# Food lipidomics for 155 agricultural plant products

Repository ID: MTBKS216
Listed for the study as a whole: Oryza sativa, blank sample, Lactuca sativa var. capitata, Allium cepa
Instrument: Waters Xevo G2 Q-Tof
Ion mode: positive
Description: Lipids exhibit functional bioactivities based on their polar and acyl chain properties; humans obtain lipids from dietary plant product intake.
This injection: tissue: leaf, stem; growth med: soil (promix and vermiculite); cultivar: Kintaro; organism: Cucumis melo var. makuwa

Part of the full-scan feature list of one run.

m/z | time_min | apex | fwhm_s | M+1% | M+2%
273.154 | 1.81 | 7.6e2 | 2 | - | -
114.090 | 1.81 | 6.8e2 | 1 | - | -
512.418 | 1.81 | 6.3e2 | 3 | 39 | -
174.130 | 1.81 | 6.2e2 | 5 | - | -
872.529 | 1.81 | 5.6e2 | 1 | - | -
873.520 | 1.81 | 4.4e2 | 2 | - | -
633.410 | 1.81 | 4.2e2 | 4 | - | -
616.421 | 1.81 | 4.0e2 | 4 | - | -
1088.219 | 1.82 | 5.9e2 | 3 | - | -
349.254 | 1.82 | 4.5e2 | 4 | - | -
804.507 | 1.82 | 4.4e2 | 6 | - | -
229.238 | 1.83 | 7.0e2 | 3 | - | -
621.412 | 1.83 | 4.9e2 | 2 | - | -
707.436 | 1.83 | 4.0e2 | 4 | - | -
604.420 | 1.83 | 3.8e2 | 4 | - | -
1089.543 | 1.83 | 3.4e2 | 4 | - | -
574.362 | 1.84 | 1.4e3 | 3 | 28 | -
672.415 | 1.84 | 1.1e3 | 7 | - | -
1088.877 | 1.84 | 8.0e2 | 5 | 28 | -
674.426 | 1.84 | 6.0e2 | 3 | - | -
560.364 | 1.84 | 6.0e2 | 3 | - | -
872.544 | 1.84 | 4.8e2 | 2 | - | -
147.933 | 1.84 | 1.1e3 | 9 | - | -
170.132 | 1.84 | 8.2e2 | 3 | - | -
756.482 | 1.84 | 6.5e2 | 2 | - | -
533.344 | 1.84 | 5.6e2 | 4 | - | -
435.290 | 1.84 | 4.0e2 | 4 | - | -
804.489 | 1.85 | 5.4e2 | 4 | - | -
468.386 | 1.86 | 5.9e2 | 4 | - | -
600.430 | 1.86 | 5.1e2 | 6 | - | -
634.419 | 1.86 | 4.9e2 | 7 | - | -
731.466 | 1.86 | 3.4e2 | 4 | - | -
391.290 | 1.86 | 3.4e2 | 4 | - | -
1022.312 | 1.87 | 1.6e3 | 3 | - | -
749.398 | 1.87 | 6.5e2 | 4 | - | -
574.373 | 1.87 | 5.1e2 | 3 | - | -
1022.052 | 1.87 | 5.0e2 | 4 | - | -
764.399 | 1.87 | 4.9e2 | 5 | 40 | -
757.486 | 1.87 | 4.5e2 | 5 | - | -
169.133 | 1.87 | 4.2e2 | 6 | - | -
597.392 | 1.87 | 3.7e2 | 8 | - | -
1022.571 | 1.88 | 8.0e2 | 4 | - | -
756.491 | 1.88 | 4.7e2 | 3 | - | -
723.439 | 1.88 | 4.7e2 | 7 | - | -
1022.822 | 1.88 | 4.6e2 | 4 | - | -
583.407 | 1.89 | 1.0e3 | 6 | - | -
561.378 | 1.89 | 1.0e3 | 5 | - | -
543.370 | 1.89 | 7.7e2 | 4 | - | -
424.354 | 1.89 | 7.6e2 | 4 | - | -
769.484 | 1.89 | 4.0e2 | 4 | - | -
782.503 | 1.90 | 1.2e3 | 5 | - | -
585.430 | 1.90 | 8.4e2 | 8 | - | -
188.956 | 1.90 | 7.1e2 | 5 | - | -
1026.820 | 1.90 | 5.6e2 | 3 | - | -
615.242 | 1.91 | 6.5e2 | 4 | 58 | -
629.436 | 1.91 | 5.0e2 | 5 | - | -
754.473 | 1.92 | 1.0e3 | 4 | - | -
774.515 | 1.92 | 9.5e2 | 2 | - | -
774.478 | 1.92 | 7.9e2 | 2 | - | -
615.389 | 1.92 | 7.8e2 | 4 | - | -
633.394 | 1.92 | 5.2e2 | 5 | - | -
772.465 | 1.92 | 3.5e2 | 3 | - | -
1022.330 | 1.92 | 3.5e2 | 2 | - | -
856.537 | 1.93 | 7.3e2 | 5 | - | -
633.425 | 1.93 | 4.6e2 | 6 | - | -
170.128 | 1.94 | 7.8e2 | 6 | - | -
181.122 | 1.94 | 6.8e2 | 3 | - | -
363.310 | 1.94 | 6.4e2 | 3 | - | -
522.351 | 1.94 | 5.8e2 | 3 | - | -
810.485 | 1.94 | 3.7e2 | 5 | - | -
615.404 | 1.94 | 8.2e2 | 3 | - | -
199.168 | 1.94 | 6.5e2 | 8 | - | -
802.488 | 1.94 | 5.9e2 | 2 | - | -
790.477 | 1.94 | 5.9e2 | 2 | - | -
775.487 | 1.94 | 5.0e2 | 6 | - | -
779.465 | 1.94 | 1.2e3 | 3 | - | -
775.514 | 1.94 | 7.8e2 | 5 | - | -
780.439 | 1.94 | 3.5e2 | 3 | - | -
1027.064 | 1.95 | 4.4e2 | 5 | - | -
111.089 | 1.95 | 5.4e2 | 3 | - | -
599.408 | 1.95 | 5.3e2 | 4 | - | -
772.497 | 1.95 | 4.9e2 | 1 | - | -
795.448 | 1.95 | 3.8e2 | 2 | - | -
565.398 | 1.95 | 3.7e2 | 4 | - | -
754.460 | 1.96 | 5.0e2 | 2 | - | -
199.132 | 1.96 | 3.8e2 | 2 | - | -
816.506 | 1.96 | 3.3e2 | 2 | - | -
497.350 | 1.96 | 1.4e3 | 3 | - | -
114.094 | 1.96 | 5.9e2 | 1 | - | -
1036.077 | 1.97 | 8.1e2 | 1 | - | -
428.334 | 1.97 | 7.4e2 | 3 | - | -
800.512 | 1.97 | 4.5e2 | 4 | - | -
676.458 | 1.97 | 1.5e3 | 4 | 29 | -
1382.109 | 1.97 | 4.2e2 | 3 | - | -
790.512 | 1.97 | 4.1e2 | 2 | 72 | -
746.421 | 1.98 | 1.1e3 | 4 | - | -
319.283 | 1.98 | 1.0e3 | 4 | - | -
188.960 | 1.98 | 6.2e2 | 7 | - | -
788.507 | 1.98 | 4.8e2 | 4 | - | -
792.452 | 1.98 | 3.3e2 | 3 | - | -
1379.125 | 1.99 | 3.9e2 | 3 | - | -
283.208 | 1.99 | 3.7e2 | 3 | - | -
1037.337 | 2.00 | 1.4e3 | 5 | - | -
227.128 | 2.00 | 1.1e3 | 4 | - | -
1037.091 | 2.00 | 1.0e3 | 4 | 40 | -
1037.821 | 2.00 | 7.8e2 | 2 | - | -
1038.578 | 2.00 | 4.9e2 | 4 | - | -
1382.440 | 2.00 | 3.5e2 | 3 | - | -
648.458 | 2.00 | 3.5e2 | 4 | - | -
1082.880 | 2.01 | 1.4e3 | 4 | 212 | -
297.205 | 2.01 | 1.2e3 | 4 | - | -
629.438 | 2.01 | 7.4e2 | 4 | - | -
297.201 | 2.02 | 1.5e3 | 4 | - | -
376.269 | 2.02 | 1.2e3 | 2 | - | -
702.466 | 2.02 | 1.2e3 | 5 | - | -
243.210 | 2.02 | 1.1e3 | 3 | - | -
335.256 | 2.02 | 8.7e2 | 4 | - | -
582.404 | 2.02 | 5.6e2 | 4 | - | -
1364.104 | 2.02 | 3.3e2 | 2 | - | -
702.483 | 2.03 | 7.6e2 | 6 | - | -
149.022 | 2.03 | 7.2e2 | 2 | - | -
199.168 | 2.03 | 4.0e2 | 2 | - | -
1088.546 | 2.03 | 8.1e2 | 3 | 44 | -
603.442 | 2.03 | 7.8e2 | 5 | - | -
1084.555 | 2.03 | 7.8e2 | 4 | - | -
1089.213 | 2.03 | 6.3e2 | 3 | - | -
572.431 | 2.03 | 4.5e2 | 5 | - | -
760.499 | 2.03 | 4.3e2 | 6 | - | -
128.108 | 2.03 | 4.0e2 | 5 | - | -
190.956 | 2.04 | 8.8e2 | 21 | - | -
1088.563 | 2.04 | 6.5e2 | 2 | - | -
741.436 | 2.04 | 5.5e2 | 1 | - | -
693.456 | 2.04 | 4.1e2 | 3 | - | -
1363.442 | 2.04 | 3.9e2 | 2 | - | -
787.505 | 2.04 | 3.6e2 | 4 | - | -
1363.115 | 2.04 | 3.4e2 | 1 | - | -
275.257 | 2.04 | 7.5e2 | 5 | - | -
1037.324 | 2.04 | 6.2e2 | 2 | - | -
1088.897 | 2.04 | 5.3e2 | 4 | - | -
346.331 | 2.05 | 1.5e3 | 4 | - | -
692.441 | 2.05 | 1.4e3 | 2 | 29 | -
629.457 | 2.05 | 1.1e3 | 15 | - | -
786.474 | 2.05 | 9.4e2 | 2 | - | -
698.447 | 2.05 | 5.4e2 | 1 | - | -
111.092 | 2.05 | 4.2e2 | 2 | - | -
522.354 | 2.05 | 1.6e3 | 2 | 25 | -
600.420 | 2.05 | 1.6e3 | 3 | - | -
581.400 | 2.05 | 1.3e3 | 13 | - | -
1023.079 | 2.05 | 1.3e3 | 3 | - | -
171.149 | 2.05 | 6.0e2 | 2 | - | -
309.221 | 2.05 | 4.2e2 | 3 | - | -
391.279 | 2.05 | 3.8e2 | 4 | - | -
688.497 | 2.05 | 3.3e2 | 2 | - | -
674.442 | 2.06 | 1.0e3 | 2 | - | -
955.763 | 2.06 | 4.5e2 | 3 | - | -
661.430 | 2.06 | 3.4e2 | 2 | - | -
687.448 | 2.07 | 1.4e3 | 4 | - | -
691.394 | 2.07 | 1.2e3 | 7 | - | -
301.211 | 2.07 | 3.3e2 | 3 | - | -
630.457 | 2.08 | 7.7e2 | 6 | - | -
760.483 | 2.08 | 5.2e2 | 3 | - | -
114.089 | 2.08 | 3.5e2 | 3 | - | -
691.406 | 2.08 | 1.0e3 | 5 | - | -
804.501 | 2.08 | 7.4e2 | 4 | - | -
489.352 | 2.08 | 3.9e2 | 4 | - | -
754.461 | 2.08 | 3.9e2 | 8 | - | -
728.485 | 2.08 | 3.8e2 | 4 | - | -
1032.077 | 2.09 | 9.8e2 | 6 | - | -
675.451 | 2.09 | 5.5e2 | 6 | - | -
743.468 | 2.09 | 4.3e2 | 3 | - | -
128.105 | 2.09 | 4.0e2 | 3 | - | -
584.417 | 2.10 | 8.2e2 | 6 | - | -
688.469 | 2.10 | 7.2e2 | 5 | - | -
804.515 | 2.10 | 5.1e2 | 3 | - | -
169.133 | 2.10 | 4.2e2 | 5 | - | -
755.462 | 2.10 | 4.2e2 | 2 | - | -
207.159 | 2.10 | 3.5e2 | 2 | - | -
888.532 | 2.10 | 1.4e3 | 3 | - | -
718.467 | 2.10 | 1.2e3 | 1 | 46 | -
754.479 | 2.10 | 7.1e2 | 4 | - | -
1376.101 | 2.10 | 5.6e2 | 2 | 130 | -
672.266 | 2.10 | 5.5e2 | 3 | - | -
171.145 | 2.10 | 5.4e2 | 2 | - | -
1036.851 | 2.10 | 5.0e2 | 6 | - | -
255.232 | 2.10 | 4.1e2 | 5 | - | -
634.404 | 2.10 | 4.0e2 | 10 | - | -
812.506 | 2.10 | 1.2e3 | 4 | 82 | -
793.476 | 2.10 | 7.6e2 | 6 | - | -
742.495 | 2.10 | 6.5e2 | 6 | - | -
744.488 | 2.10 | 6.3e2 | 5 | - | -
747.432 | 2.10 | 5.0e2 | 7 | - | -
613.217 | 2.10 | 4.9e2 | 2 | - | -
565.408 | 2.10 | 4.3e2 | 10 | - | -
242.247 | 2.11 | 6.5e2 | 4 | - | -
671.279 | 2.11 | 5.7e2 | 2 | - | -
336.325 | 2.11 | 5.3e2 | 3 | - | -
1033.821 | 2.12 | 1.7e3 | 5 | - | -
1033.838 | 2.12 | 1.6e3 | 6 | - | -
286.213 | 2.12 | 6.9e2 | 5 | - | -
585.432 | 2.12 | 6.4e2 | 9 | - | -
633.404 | 2.12 | 6.2e2 | 10 | - | -
793.464 | 2.12 | 5.5e2 | 7 | - | -
584.408 | 2.12 | 5.1e2 | 6 | - | -
676.439 | 2.12 | 3.8e2 | 4 | - | -
1034.570 | 2.14 | 6.1e2 | 3 | - | -
760.491 | 2.14 | 5.1e2 | 6 | - | -
1108.640 | 2.14 | 3.6e2 | 4 | - | -
620.445 | 2.15 | 1.3e3 | 7 | - | -
700.454 | 2.15 | 1.1e3 | 8 | - | -
742.462 | 2.15 | 8.8e2 | 8 | - | -
845.490 | 2.17 | 1.2e3 | 6 | - | -
771.506 | 2.17 | 8.3e2 | 4 | - | -
609.447 | 2.17 | 7.8e2 | 4 | - | -
771.471 | 2.17 | 7.2e2 | 6 | 59 | -
582.396 | 2.17 | 5.5e2 | 8 | - | -
823.541 | 2.17 | 4.3e2 | 4 | - | -
643.462 | 2.17 | 4.3e2 | 5 | - | -
805.534 | 2.17 | 4.2e2 | 5 | - | -
827.500 | 2.17 | 3.8e2 | 7 | - | -
147.930 | 2.19 | 8.9e2 | 13 | - | -
624.438 | 2.19 | 8.0e2 | 4 | - | -
512.331 | 2.19 | 7.6e2 | 3 | - | -
1196.639 | 2.19 | 7.6e2 | 3 | - | -
171.148 | 2.19 | 6.6e2 | 7 | - | -
787.494 | 2.19 | 6.1e2 | 5 | - | -
625.450 | 2.19 | 4.8e2 | 5 | - | -
1077.884 | 2.20 | 1.2e3 | 3 | 195 | -
1131.733 | 2.20 | 5.3e2 | 3 | - | -
621.433 | 2.20 | 4.9e2 | 6 | - | -
828.520 | 2.20 | 4.7e2 | 2 | - | -
843.482 | 2.20 | 4.4e2 | 3 | - | -
567.301 | 2.21 | 8.8e2 | 6 | - | -
713.480 | 2.21 | 6.6e2 | 7 | 73 | -
183.144 | 2.21 | 3.4e2 | 11 | - | -
802.521 | 2.22 | 6.1e2 | 5 | - | -
615.410 | 2.22 | 4.1e2 | 4 | - | -
633.415 | 2.23 | 1.6e3 | 3 | - | -
742.477 | 2.23 | 4.1e2 | 5 | - | -
171.134 | 2.23 | 3.7e2 | 5 | - | -
646.451 | 2.24 | 1.5e3 | 3 | - | -
630.459 | 2.24 | 8.5e2 | 6 | - | -
1029.079 | 2.24 | 8.2e2 | 2 | - | -
616.398 | 2.24 | 5.2e2 | 6 | - | -
285.219 | 2.25 | 8.2e2 | 4 | - | -
179.070 | 2.25 | 7.3e2 | 3 | - | -
199.166 | 2.25 | 5.5e2 | 7 | - | -
675.476 | 2.26 | 8.9e2 | 5 | - | -
759.506 | 2.26 | 7.8e2 | 6 | - | -
804.531 | 2.26 | 4.2e2 | 7 | - | -
573.419 | 2.26 | 4.0e2 | 12 | - | -
1158.343 | 2.27 | 9.7e2 | 5 | - | -
704.482 | 2.27 | 9.1e2 | 3 | - | -
616.420 | 2.27 | 8.8e2 | 7 | - | -
688.507 | 2.27 | 3.4e2 | 4 | - | -
763.460 | 2.28 | 9.4e2 | 6 | - | -
603.425 | 2.28 | 9.3e2 | 3 | - | -
572.418 | 2.28 | 9.1e2 | 5 | 37 | -
812.518 | 2.28 | 8.1e2 | 7 | - | -
584.417 | 2.28 | 6.7e2 | 6 | - | -
764.480 | 2.28 | 3.5e2 | 10 | - | -
616.412 | 2.29 | 1.2e3 | 16 | - | -
568.373 | 2.29 | 1.1e3 | 5 | - | -
572.426 | 2.29 | 7.0e2 | 3 | 48 | -
245.224 | 2.29 | 5.7e2 | 7 | - | -
712.482 | 2.29 | 5.0e2 | 4 | - | -
337.275 | 2.31 | 1.2e3 | 5 | - | -
662.442 | 2.31 | 5.9e2 | 5 | - | -
688.476 | 2.31 | 5.1e2 | 5 | - | -
356.278 | 2.31 | 4.7e2 | 7 | - | -
650.432 | 2.31 | 3.4e2 | 6 | - | -
372.307 | 2.32 | 9.0e2 | 5 | - | -
838.522 | 2.32 | 8.4e2 | 5 | - | -
814.509 | 2.32 | 7.6e2 | 5 | - | -
634.418 | 2.32 | 5.8e2 | 8 | - | -
147.928 | 2.34 | 8.3e2 | 9 | - | -
169.133 | 2.34 | 6.0e2 | 21 | - | -
547.399 | 2.35 | 8.8e2 | 5 | - | -
740.497 | 2.35 | 7.7e2 | 5 | - | -
820.531 | 2.35 | 4.5e2 | 6 | - | -
952.022 | 2.37 | 1.5e3 | 6 | - | -
568.389 | 2.37 | 6.1e2 | 6 | - | -
199.168 | 2.37 | 6.0e2 | 10 | - | -
300.284 | 2.37 | 5.4e2 | 13 | - | -
1269.030 | 2.40 | 9.7e2 | 6 | - | -
952.265 | 2.40 | 8.1e2 | 6 | - | -
170.131 | 2.40 | 7.5e2 | 12 | - | -
703.468 | 2.40 | 4.5e2 | 6 | - | -
1190.656 | 2.41 | 7.6e2 | 4 | - | -
171.149 | 2.41 | 6.8e2 | 22 | - | -
829.534 | 2.41 | 5.6e2 | 9 | - | -
271.272 | 2.41 | 5.3e2 | 12 | - | -
170.125 | 2.41 | 5.0e2 | 15 | - | -
560.404 | 2.41 | 3.6e2 | 6 | - | -
772.524 | 2.43 | 1.5e3 | 8 | - | -
1152.665 | 2.43 | 1.1e3 | 4 | - | -
188.957 | 2.43 | 7.4e2 | 31 | - | -
660.418 | 2.43 | 4.1e2 | 6 | - | -
772.517 | 2.45 | 1.5e3 | 6 | - | -
524.371 | 2.45 | 1.2e3 | 6 | - | -
620.429 | 2.45 | 1.0e3 | 6 | - | -
773.511 | 2.45 | 6.5e2 | 9 | - | -
285.224 | 2.45 | 5.8e2 | 17 | - | -
167.104 | 2.45 | 4.7e2 | 6 | - | -
688.488 | 2.46 | 4.8e2 | 23 | - | -
1077.546 | 2.48 | 1.4e3 | 3 | 180 | -
790.519 | 2.48 | 1.1e3 | 6 | - | -
269.253 | 2.48 | 5.1e2 | 7 | - | -
129.102 | 2.48 | 3.9e2 | 14 | - | -
791.522 | 2.49 | 9.1e2 | 6 | 22 | -
1083.549 | 2.49 | 6.9e2 | 11 | - | -
814.538 | 2.51 | 9.8e2 | 8 | - | -
283.210 | 2.51 | 4.0e2 | 5 | - | -
282.277 | 2.52 | 1.1e3 | 11 | - | -
748.500 | 2.52 | 1.1e3 | 7 | - | -
814.516 | 2.52 | 7.1e2 | 8 | - | -
207.159 | 2.54 | 5.7e2 | 7 | - | -
678.469 | 2.56 | 1.5e3 | 8 | 38 | -
349.252 | 2.56 | 5.0e2 | 11 | - | -
643.466 | 2.56 | 4.8e2 | 17 | - | -
645.412 | 2.56 | 3.9e2 | 12 | - | -
714.495 | 2.56 | 3.4e2 | 10 | - | -
167.108 | 2.59 | 1.5e3 | 12 | - | -
586.428 | 2.59 | 1.5e3 | 7 | - | -
582.407 | 2.59 | 8.4e2 | 10 | - | -
170.129 | 2.59 | 7.0e2 | 10 | - | -
647.457 | 2.59 | 6.0e2 | 15 | - | -
802.520 | 2.59 | 5.4e2 | 10 | - | -
870.590 | 2.59 | 3.9e2 | 9 | - | -
818.526 | 2.59 | 3.7e2 | 7 | - | -
371.103 | 2.59 | 3.6e2 | 9 | - | -
619.427 | 2.61 | 1.2e3 | 7 | - | -
660.470 | 2.61 | 4.8e2 | 14 | - | -
547.394 | 2.61 | 4.7e2 | 13 | - | -
303.224 | 2.61 | 3.4e2 | 6 | - | -
690.474 | 2.61 | 3.4e2 | 7 | - | -
830.514 | 2.64 | 8.4e2 | 9 | - | -
418.773 | 2.64 | 7.1e2 | 11 | - | -
149.933 | 2.64 | 6.9e2 | 10 | - | -
659.475 | 2.64 | 5.5e2 | 10 | - | -
826.582 | 2.64 | 4.9e2 | 10 | - | -
676.491 | 2.64 | 4.2e2 | 11 | - | -
639.392 | 2.64 | 4.2e2 | 7 | - | -
335.238 | 2.64 | 4.1e2 | 13 | - | -
690.510 | 2.64 | 3.7e2 | 17 | - | -
151.122 | 2.64 | 3.3e2 | 25 | - | -
149.930 | 2.66 | 9.0e2 | 47 | - | -
190.956 | 2.69 | 7.1e2 | 20 | - | -
1078.575 | 2.69 | 6.3e2 | 7 | - | -
111.090 | 2.69 | 4.8e2 | 10 | - | -
992.553 | 2.71 | 4.9e2 | 5 | - | -
193.162 | 2.71 | 4.3e2 | 12 | - | -
221.155 | 2.73 | 1.1e3 | 7 | - | -
509.360 | 2.73 | 1.0e3 | 4 | - | -
1268.023 | 2.73 | 8.6e2 | 5 | - | -
773.526 | 2.73 | 8.5e2 | 6 | - | -
492.358 | 2.73 | 8.2e2 | 6 | - | -
733.465 | 2.73 | 5.9e2 | 4 | - | -
301.217 | 2.73 | 4.9e2 | 18 | - | -
935.574 | 2.74 | 5.3e2 | 5 | - | -
328.318 | 2.74 | 4.9e2 | 13 | - | -
611.476 | 2.74 | 3.8e2 | 7 | - | -
631.455 | 2.76 | 1.1e3 | 13 | - | -
975.567 | 2.76 | 7.8e2 | 5 | - | -
842.567 | 2.76 | 5.5e2 | 15 | - | -
969.591 | 2.76 | 4.6e2 | 8 | - | -
339.274 | 2.76 | 4.3e2 | 8 | - | -
676.510 | 2.76 | 3.6e2 | 5 | - | -
689.490 | 2.76 | 3.3e2 | 16 | - | -
794.538 | 2.77 | 1.2e3 | 11 | - | -
391.288 | 2.77 | 7.3e2 | 13 | - | -
188.960 | 2.77 | 7.3e2 | 16 | - | -
171.145 | 2.77 | 6.0e2 | 13 | - | -
555.427 | 2.77 | 4.2e2 | 10 | - | -
811.545 | 2.78 | 8.1e2 | 6 | - | -
792.516 | 2.78 | 8.0e2 | 7 | - | -
169.133 | 2.78 | 6.3e2 | 13 | - | -
188.956 | 2.80 | 5.5e2 | 22 | - | -
427.779 | 2.80 | 4.2e2 | 17 | - | -
826.545 | 2.83 | 8.6e2 | 9 | - | -
602.294 | 2.83 | 4.4e2 | 12 | - | -
520.363 | 2.83 | 4.3e2 | 15 | - | -
184.076 | 2.86 | 9.8e2 | 11 | - | -
780.517 | 2.86 | 5.9e2 | 12 | - | -
491.332 | 2.86 | 4.8e2 | 13 | - | -
222.160 | 2.86 | 4.1e2 | 6 | - | -
689.499 | 2.86 | 3.5e2 | 8 | - | -
349.255 | 2.88 | 4.3e2 | 12 | - | -
412.293 | 2.88 | 4.2e2 | 10 | - | -
617.431 | 2.88 | 4.1e2 | 10 | - | -
690.518 | 2.88 | 4.0e2 | 16 | - | -
221.151 | 2.91 | 1.5e3 | 9 | - | -
683.519 | 2.91 | 1.0e3 | 9 | - | -
149.025 | 2.91 | 5.6e2 | 12 | - | -
657.496 | 2.91 | 3.7e2 | 17 | - | -
310.309 | 2.94 | 1.5e3 | 7 | - | -
675.497 | 2.94 | 6.9e2 | 9 | - | -
586.414 | 2.94 | 5.7e2 | 7 | - | -
778.495 | 2.97 | 8.2e2 | 11 | - | -
791.516 | 2.97 | 8.0e2 | 9 | - | -
831.501 | 2.97 | 6.9e2 | 10 | - | -
